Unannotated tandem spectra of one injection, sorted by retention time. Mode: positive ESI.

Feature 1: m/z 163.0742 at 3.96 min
strong (>30%): 105.031 163.072
medium (5-30%): 85.062 106.035 131.053 147.988 148.126 149.062
weak (<5%): 139.868 145.925

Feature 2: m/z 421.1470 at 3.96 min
strong (>30%): 421.147
medium (5-30%): 120.083 140.066 155.103 158.926 186.929 194.930 211.099 227.994 232.150 234.139 237.157 243.139 244.954 269.118 269.175 272.995 287.118 295.235 301.015 330.023 333.033 368.133 369.064 370.001 370.687 418.987 419.231

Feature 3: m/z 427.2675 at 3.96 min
strong (>30%): 427.264
medium (5-30%): 84.957 125.095 147.115 157.083 157.116 158.978 191.017 197.006 199.910 224.127 228.920 232.090 237.070 243.790 247.004 257.157 295.022 326.990 360.959 369.050 383.015 401.991 409.220 409.252 411.242 415.054 419.011

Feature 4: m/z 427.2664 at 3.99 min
strong (>30%): 427.262
medium (5-30%): 123.047 179.105 202.108 208.123 225.162 233.096 245.184 256.008 288.857 293.135 294.178 322.084 324.223 329.128 334.984 336.984 340.022 353.115 367.173 369.191 371.091 372.960 383.080 395.007 399.055 407.025 409.331

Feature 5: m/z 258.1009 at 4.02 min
strong (>30%): 163.075 258.099
medium (5-30%): 106.037 135.041 138.102 148.166 154.076 155.971 164.071 174.980 178.104 179.003 180.002 197.008 211.029 215.024 233.134 234.092 254.131

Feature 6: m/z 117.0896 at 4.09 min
strong (>30%): 116.065 116.969 117.071

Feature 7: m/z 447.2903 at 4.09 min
strong (>30%): 447.291
medium (5-30%): 197.013 207.096 295.084 411.289 413.215 433.264 445.230
weak (<5%): 119.030 125.098 176.066 210.995 227.118 233.080 261.107 262.105 263.061 270.161 270.956 271.060 277.073 300.723 371.234 374.968 375.253 416.958 445.029 445.281

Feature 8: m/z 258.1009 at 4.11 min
strong (>30%): 105.032 163.077 164.077 179.001 197.013 215.024 240.130 258.098
medium (5-30%): 106.032 109.063 117.090 145.073 161.133 163.054 171.029 197.079 198.188 216.022 218.029 224.965 225.148 232.977 235.947 239.123 241.098 241.151 242.112 255.049

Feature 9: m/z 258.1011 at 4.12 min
strong (>30%): 117.088 163.072 164.078 206.086 215.023 258.098
medium (5-30%): 97.101 105.057 118.092 124.044 128.982 137.136 141.059 150.982 157.049 164.053 181.054 193.094 197.011 197.079 209.065 218.053 223.170 235.053 237.113 239.112 239.136 242.120

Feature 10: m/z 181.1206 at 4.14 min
strong (>30%): 105.032 181.121
medium (5-30%): 93.068 135.117 157.050 164.123 166.059 167.067 173.048
weak (<5%): 77.040 112.988 117.091 151.024 157.009 163.110 167.989

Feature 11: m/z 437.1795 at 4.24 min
strong (>30%): 435.154 437.174
medium (5-30%): 177.163 195.029 215.025 235.133 236.138 242.126 277.108 282.982 317.134 317.252 318.130 321.029 321.149 323.086 326.113 353.310 373.195 377.143 392.457 412.986 414.874 421.859 435.092 435.199 435.235 435.275

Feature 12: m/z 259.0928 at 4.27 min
strong (>30%): 259.093
medium (5-30%): 135.114 159.025 159.073 180.066 228.942 241.970 242.207 253.059
weak (<5%): 99.077 178.056 212.072 219.104 235.051 249.099

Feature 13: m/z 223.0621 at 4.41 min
strong (>30%): 205.183 209.012 223.062
medium (5-30%): 93.071 121.099 149.105 149.131 175.088 180.972 181.082 182.965 188.104 189.111 190.018 191.915 193.102 207.038 208.034 210.011 213.880

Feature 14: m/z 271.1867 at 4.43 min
strong (>30%): 271.187
medium (5-30%): 121.099 147.114 153.121 195.079 207.136 210.064 214.089 218.121 221.114 260.123
weak (<5%): 152.943 185.118 198.162 211.161 231.097

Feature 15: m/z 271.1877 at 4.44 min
strong (>30%): 271.186
medium (5-30%): 101.056 152.156 156.976 158.057 160.025 175.114 189.945 210.121 219.012 231.049 232.043 243.042 246.983 247.099 253.112 254.246 257.051 262.145

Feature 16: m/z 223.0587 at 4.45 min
strong (>30%): 101.948 110.070 115.033 116.064 172.036 196.940 205.170 205.201 207.030 216.969 223.058
medium (5-30%): 126.983 133.094 213.086

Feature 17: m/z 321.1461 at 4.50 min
strong (>30%): 321.147
medium (5-30%): 96.087 148.064 161.091 163.049 165.832 167.029 172.119 173.095 181.148 197.125 198.093 206.082 214.160 227.085 231.049 241.052 245.152 245.884 259.073 262.113 273.921 284.157 289.157 291.129 303.144 311.052 311.105

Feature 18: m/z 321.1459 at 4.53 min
strong (>30%): 321.146
medium (5-30%): 129.068 135.001 150.086 175.151 218.105 231.104 269.121 275.234 287.171 291.177 299.906 314.116 319.149 319.184
weak (<5%): 80.945 158.093 177.000 194.998 241.099 274.180 278.029 295.082 319.232 319.368

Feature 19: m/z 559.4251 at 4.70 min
strong (>30%): 117.091 175.131 233.168 541.392 545.336
medium (5-30%): 83.046 165.087 193.142 230.190 253.166 277.982 287.346 291.208 331.095 333.198 351.224 361.421 372.200 373.140 376.456 393.159 443.019 455.199 476.102 484.368 491.300 533.488 543.386

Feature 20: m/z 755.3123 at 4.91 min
strong (>30%): 755.311
medium (5-30%): 135.112 136.929 142.069 174.998 211.150 213.117 221.114 366.229 384.005 454.989 455.221 515.932 575.249 591.264 635.190 656.572 688.405 690.276 695.293 696.278 696.318 700.425 710.039 717.343 719.363 733.013 738.408

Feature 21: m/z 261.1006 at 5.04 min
strong (>30%): 109.062 128.060 129.068 132.966 141.133 171.101 173.132 178.952 193.162 195.958 215.087 218.106 220.104 220.928 231.046 233.153 238.992 243.107 245.133 256.088 257.941

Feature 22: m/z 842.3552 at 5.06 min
strong (>30%): 89.058 143.116 187.105 218.133 225.178 248.873 283.026 287.062 309.085 337.065 365.193 421.191 447.240 693.889 721.300 723.315 779.438 781.326 782.336 842.350
medium (5-30%): 100.948 172.136 232.053 275.198 318.060 343.131 506.977 540.638

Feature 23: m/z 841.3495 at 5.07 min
strong (>30%): 841.348
medium (5-30%): 108.085 123.048 156.943 216.919 217.122 243.033 259.179 280.175 361.173 379.941 409.187 450.168 525.328 561.092 571.009 572.083 611.564 662.269 665.324 668.125 721.298 755.479 766.344 781.320 781.450 813.573 839.144

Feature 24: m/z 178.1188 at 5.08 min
strong (>30%): 91.054 100.994 158.959 159.111 167.038 175.826

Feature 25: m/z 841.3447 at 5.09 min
strong (>30%): 841.348
medium (5-30%): 121.100 129.069 136.929 142.067 172.996 178.007 305.182 318.947 323.122 345.000 481.336 513.087 539.797 549.101 560.989 593.340 597.812 609.339 619.016 661.296 663.290 688.010 700.323 721.293 781.313 797.996 833.027

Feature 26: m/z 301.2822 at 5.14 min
strong (>30%): 240.232 301.282
medium (5-30%): 91.053 113.054 129.030 173.114 183.089 185.978 194.036 197.127 215.093 220.958 222.195 231.099 235.056 241.229 242.282 247.200 267.093 270.110 274.891 282.148 283.065 283.175 285.150

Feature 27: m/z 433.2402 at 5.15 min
strong (>30%): 119.083 135.078 415.211
medium (5-30%): 111.041 120.087 136.082 281.136 416.220
weak (<5%): 107.084 129.056 147.065 282.145 300.108

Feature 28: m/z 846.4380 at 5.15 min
strong (>30%): 437.192
medium (5-30%): 119.084 135.078 415.210 416.213 432.233 438.195
weak (<5%): 281.139 433.243

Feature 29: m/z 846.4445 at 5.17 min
strong (>30%): 415.212 437.192
medium (5-30%): 119.084 135.079 416.213 432.238 438.198
weak (<5%): 120.086 147.064 281.136 433.238

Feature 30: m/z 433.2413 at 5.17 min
strong (>30%): 119.084 135.079 415.210
medium (5-30%): 120.087 281.138 416.214
weak (<5%): 136.083 147.064

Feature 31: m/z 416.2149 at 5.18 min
strong (>30%): 119.084
medium (5-30%): 120.088 135.079

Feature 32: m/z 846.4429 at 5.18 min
strong (>30%): 415.211 437.193
medium (5-30%): 119.085 135.078 281.137 416.213 432.236 438.198
weak (<5%): 433.242

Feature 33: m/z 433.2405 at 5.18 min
strong (>30%): 119.084 135.079 415.210
medium (5-30%): 107.085 120.088 129.053 281.136 416.213
weak (<5%): 136.083 282.141

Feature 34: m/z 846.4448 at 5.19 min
strong (>30%): 415.211 437.192
medium (5-30%): 119.083 135.078 416.214 432.236 433.237 438.197
weak (<5%): 281.136

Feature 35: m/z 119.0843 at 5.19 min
strong (>30%): 91.053 115.007 119.085

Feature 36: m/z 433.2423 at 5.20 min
strong (>30%): 119.084 135.079 415.210
medium (5-30%): 107.083 120.088 129.054 281.136 416.213
weak (<5%): 133.060 147.064 300.114

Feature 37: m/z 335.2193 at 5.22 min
strong (>30%): 335.218
medium (5-30%): 178.057 333.199
weak (<5%): 133.098 153.093 165.047 170.982 227.098 227.191 248.241 255.217 262.136 275.106 279.226 317.242 319.255 328.800 331.224 333.121

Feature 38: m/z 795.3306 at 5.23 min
strong (>30%): 437.193
medium (5-30%): 193.100 380.291 381.138 438.199 439.202
weak (<5%): 163.074 182.916 186.936 218.121 233.137 288.854 292.119 351.187 377.180 412.095 416.251 436.355 534.883 565.323 635.750 638.793 729.937

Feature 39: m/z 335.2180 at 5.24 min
strong (>30%): 335.219
medium (5-30%): 96.893 333.203
weak (<5%): 107.057 117.070 128.984 183.010 184.071 215.091 220.166 229.142 257.178 273.123 280.234 287.161 293.016 297.091 331.228

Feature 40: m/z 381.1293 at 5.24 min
strong (>30%): 381.131
medium (5-30%): 87.043 115.050 119.080 141.083 197.014 221.090 233.997 235.969 293.131 338.311 362.230 362.989 371.847 379.193
weak (<5%): 379.111

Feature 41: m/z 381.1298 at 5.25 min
strong (>30%): 381.128
medium (5-30%): 153.095 164.078 225.137 241.102 248.085 317.240 335.137 379.207
weak (<5%): 173.151 195.139 273.060 289.233 292.126 293.970 305.192 321.156 351.250 359.240 360.256 363.743 379.239 379.308

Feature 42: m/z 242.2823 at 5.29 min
strong (>30%): 242.283
medium (5-30%): 142.974 152.055 184.888 185.074 205.016 207.171 212.076 219.022 228.085

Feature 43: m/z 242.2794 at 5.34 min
strong (>30%): 84.933 92.976 105.033 132.128 146.903 147.120 155.972 164.073 212.112 239.059

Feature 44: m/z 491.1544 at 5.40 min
strong (>30%): 334.096
medium (5-30%): 105.032 149.059 197.011 215.021 335.098 371.080 475.108
weak (<5%): 160.990 178.999 389.091

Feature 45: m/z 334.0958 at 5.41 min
strong (>30%): 149.058
medium (5-30%): 105.032 150.062 334.096

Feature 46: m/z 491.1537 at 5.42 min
strong (>30%): 334.096
medium (5-30%): 105.032 149.058 335.099 475.102
weak (<5%): 179.001 197.011 215.020 371.078

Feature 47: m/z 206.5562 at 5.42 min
strong (>30%): 105.032 179.002
medium (5-30%): 97.101 106.037 123.115 149.070 150.982 158.047 160.990 168.992 176.994 194.990 195.049 197.014 204.053
weak (<5%): 196.954

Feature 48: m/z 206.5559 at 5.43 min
strong (>30%): 105.031
medium (5-30%): 106.041 125.042 150.983 164.968 179.002 180.006 195.047 197.011 204.056
weak (<5%): 77.037 193.157 195.009 196.988 200.989 202.017

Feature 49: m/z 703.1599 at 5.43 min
strong (>30%): 407.055
medium (5-30%): 149.059 179.002 197.012 215.021 267.049 389.045 391.041 408.058 409.053 703.165
weak (<5%): 334.096 391.180 410.063 425.068

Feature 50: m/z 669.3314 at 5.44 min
strong (>30%): 353.074 355.212 373.226 669.332
medium (5-30%): 247.084 309.207 337.101 337.209 338.110 354.089 356.081 356.223 357.142 374.227 391.232
weak (<5%): 121.082 171.025 334.097 338.210 339.247 343.212 349.656 351.213 352.083 355.169 375.234 635.321 666.497

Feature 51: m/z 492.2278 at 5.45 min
strong (>30%): 334.096
medium (5-30%): 105.031 149.059 215.021 335.096 475.106
weak (<5%): 179.001 197.013 371.084 476.114

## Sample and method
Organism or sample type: Homo sapiens
MS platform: maXis impact HD
Study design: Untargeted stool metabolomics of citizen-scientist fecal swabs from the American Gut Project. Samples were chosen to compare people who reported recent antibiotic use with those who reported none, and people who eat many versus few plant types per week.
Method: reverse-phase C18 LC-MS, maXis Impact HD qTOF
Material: stool (fecal swab)
Extract: 90% ethanol-water
Dataset: American Gut Phase 1 - Metabolomics
